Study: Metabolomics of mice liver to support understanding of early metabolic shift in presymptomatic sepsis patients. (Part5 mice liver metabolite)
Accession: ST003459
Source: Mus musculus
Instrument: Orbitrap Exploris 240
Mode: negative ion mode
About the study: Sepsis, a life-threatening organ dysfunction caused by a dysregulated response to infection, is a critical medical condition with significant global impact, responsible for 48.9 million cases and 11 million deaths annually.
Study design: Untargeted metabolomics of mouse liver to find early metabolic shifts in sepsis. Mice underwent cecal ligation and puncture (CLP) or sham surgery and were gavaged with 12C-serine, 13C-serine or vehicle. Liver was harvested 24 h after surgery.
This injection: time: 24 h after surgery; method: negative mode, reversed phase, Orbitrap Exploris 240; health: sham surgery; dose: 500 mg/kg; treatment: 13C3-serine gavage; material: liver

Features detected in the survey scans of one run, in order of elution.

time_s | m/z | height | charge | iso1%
175 | 102.934 | 7.2e4 | - | -
177 | 220.909 | 8.1e4 | - | -
178 | 263.071 | 8.8e4 | - | -
178 | 171.879 | 4.9e4 | - | -
179 | 89.024 | 3.3e5 | - | -
181 | 182.897 | 7.2e4 | - | -
181 | 180.900 | 2.1e5 | - | -
181 | 102.934 | 7.9e4 | - | -
181 | 162.934 | 5.4e4 | - | -
181 | 247.962 | 4.9e4 | - | -
181 | 237.930 | 4.5e4 | - | -
183 | 344.031 | 5.8e4 | - | -
185 | 322.003 | 1.3e5 | 1 | 11
185 | 332.031 | 1.2e5 | 1 | 22
185 | 311.974 | 1.1e5 | - | -
185 | 313.971 | 7.7e4 | - | -
186 | 123.878 | 9.9e4 | - | -
187 | 123.902 | 1.7e5 | - | -
187 | 133.907 | 1.2e5 | - | -
187 | 230.843 | 5.3e4 | - | -
190 | 317.937 | 9.9e4 | 1 | 13
190 | 327.966 | 4.7e4 | - | -
190 | 216.870 | 4.6e4 | - | -
192 | 123.878 | 1.2e5 | - | -
192 | 102.934 | 6.6e4 | - | -
192 | 500.785 | 5.1e4 | - | -
194 | 89.024 | 3.3e5 | - | -
194 | 338.859 | 6.7e4 | - | -
197 | 219.863 | 2.1e5 | - | -
197 | 129.867 | 1.7e5 | - | -
197 | 238.875 | 1.5e5 | - | -
197 | 265.890 | 1.1e5 | - | -
197 | 240.872 | 5.3e4 | - | -
197 | 189.871 | 1.4e5 | - | -
197 | 157.863 | 5.5e4 | - | -
199 | 102.934 | 8.3e4 | - | -
199 | 155.910 | 5.7e4 | - | -
200 | 276.102 | 4.7e4 | - | -
202 | 498.785 | 5.4e4 | - | -
203 | 249.091 | 1.3e5 | 1 | 9
203 | 116.928 | 2.8e5 | - | -
203 | 123.878 | 9.8e4 | - | -
203 | 169.907 | 8.0e4 | - | -
205 | 89.024 | 3.3e5 | - | -
206 | 656.715 | 1.1e5 | - | -
207 | 236.930 | 1.1e5 | - | -
207 | 496.790 | 5.7e4 | - | -
208 | 199.899 | 2.1e5 | - | -
208 | 223.902 | 1.5e5 | - | -
208 | 226.900 | 8.6e4 | - | -
209 | 244.130 | 1.5e5 | 1 | 8
212 | 203.104 | 1.0e5 | 1 | 10
212 | 463.794 | 5.1e4 | - | -
213 | 173.093 | 3.0e5 | 1 | 8
213 | 318.016 | 4.6e4 | - | -
214 | 157.872 | 1.2e5 | - | -
214 | 465.787 | 1.1e5 | - | -
215 | 453.786 | 6.2e4 | - | -
216 | 148.919 | 5.8e4 | - | -
218 | 188.056 | 1.4e5 | - | -
219 | 91.912 | 9.0e4 | - | -
219 | 125.899 | 6.5e4 | - | -
220 | 275.919 | 1.0e5 | - | -
221 | 134.047 | 5.0e4 | - | -
221 | 102.934 | 8.7e4 | - | -
223 | 554.124 | 4.9e4 | 1 | 50
224 | 116.929 | 2.7e5 | - | -
224 | 145.941 | 4.9e4 | - | -
225 | 187.874 | 2.1e5 | - | -
225 | 123.902 | 1.8e5 | - | -
225 | 352.853 | 7.6e4 | - | -
226 | 192.929 | 4.7e4 | - | -
229 | 102.934 | 7.2e4 | - | -
229 | 118.993 | 5.0e4 | - | -
230 | 406.104 | 1.5e5 | - | -
230 | 596.882 | 1.2e5 | 1 | 34
230 | 428.086 | 9.3e4 | - | -
230 | 332.969 | 8.7e4 | 1 | 24
230 | 266.978 | 8.0e4 | - | -
230 | 273.014 | 7.2e4 | - | -
230 | 287.987 | 6.6e4 | - | -
230 | 284.026 | 6.5e4 | - | -
230 | 203.889 | 5.0e4 | - | -
230 | 342.997 | 2.4e5 | - | -
230 | 264.981 | 2.4e5 | - | -
230 | 276.018 | 1.8e5 | - | -
230 | 231.020 | 1.5e5 | - | -
230 | 254.952 | 1.2e5 | - | -
230 | 433.949 | 1.2e5 | 1 | 27
230 | 474.092 | 1.1e5 | 1 | 21
230 | 389.003 | 1.0e5 | - | -
230 | 321.015 | 9.2e4 | - | -
230 | 256.948 | 7.7e4 | - | -
230 | 213.918 | 7.5e4 | - | -
230 | 265.989 | 6.8e4 | - | -
230 | 220.991 | 6.7e4 | - | -
230 | 316.109 | 6.2e4 | - | -
230 | 392.945 | 5.0e4 | - | -
230 | 350.070 | 4.7e4 | - | -
230 | 292.000 | 4.5e4 | - | -
